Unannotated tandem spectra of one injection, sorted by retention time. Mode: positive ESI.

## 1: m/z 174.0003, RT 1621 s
m_z = [80.9452,116.9664,117.9663,130.9821,131.9535,131.9818,132.0810,144.9978,145.9971,157.9971,159.0135,159.9852,160.0143];
h = [1,10,4,6,5,6,2,2,6,4,12,8,100];

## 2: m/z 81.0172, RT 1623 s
m_z = [61.0109,63.0067,64.0145,64.9859,65.9937,79.0544,81.0172];
h = [1,22,5,2,61,2,100];

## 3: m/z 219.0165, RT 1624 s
m_z = [61.0109,95.0493,105.0451,116.9664,119.0859,130.9821,141.0007,144.9977,159.0134,159.1171,173.0291,173.1326,176.9698,201.0913,201.1275,201.1639,205.0010,219.0168];
h = [2,4,2,3,1,7,7,29,100,2,6,2,2,1,2,1,3,11];

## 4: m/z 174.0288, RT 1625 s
m_z = [116.9664,117.9663,130.9821,131.9535,131.9817,132.0810,144.9977,145.9972,156.0738,157.9970,159.0135,159.9851,160.0142,174.0288];
h = [10,4,6,5,6,2,3,6,1,3,12,7,100,4];

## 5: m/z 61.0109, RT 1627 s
m_z = [61.0109,61.0399,61.0480,61.0650,61.0844];
h = [100,62,8,22,21];

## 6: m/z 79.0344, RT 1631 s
m_z = [61.0109,62.0187,62.9901,63.9979];
h = [35,8,4,100];

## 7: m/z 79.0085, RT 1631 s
m_z = [61.0109,62.0187,62.9901,63.9979];
h = [35,9,4,100];

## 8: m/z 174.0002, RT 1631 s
m_z = [116.9664,117.9663,130.9821,131.9536,131.9818,132.0810,144.9977,145.9972,156.0740,157.9970,159.0135,159.9852,160.0143];
h = [10,5,7,5,6,3,3,6,1,4,13,8,100];

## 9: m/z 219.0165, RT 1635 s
m_z = [61.0110,95.0494,105.0450,116.9665,119.0859,130.9821,141.0007,144.9978,156.9978,159.0134,159.1170,173.0291,173.1329,176.9698,201.0916,201.1278,205.0011,219.0168];
h = [2,4,1,3,2,7,7,28,2,100,2,6,2,2,2,1,3,11];

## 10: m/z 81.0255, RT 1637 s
m_z = [61.0109,63.0067,64.0145,64.9859,65.9937,79.0544];
h = [2,35,8,4,100,4];

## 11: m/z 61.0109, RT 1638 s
m_z = [61.0109,61.0399,61.0480,61.0651,61.0844];
h = [100,58,8,19,20];

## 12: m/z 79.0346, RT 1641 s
m_z = [61.0109,62.0187,62.9901,63.9979];
h = [33,8,4,100];

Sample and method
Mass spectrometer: Q Exactive HF
Setting: river, Luxembourg monitoring
Extract: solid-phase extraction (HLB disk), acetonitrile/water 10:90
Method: LC-HRMS Q Exactive HF, positive mode
Material: river surface water
Project: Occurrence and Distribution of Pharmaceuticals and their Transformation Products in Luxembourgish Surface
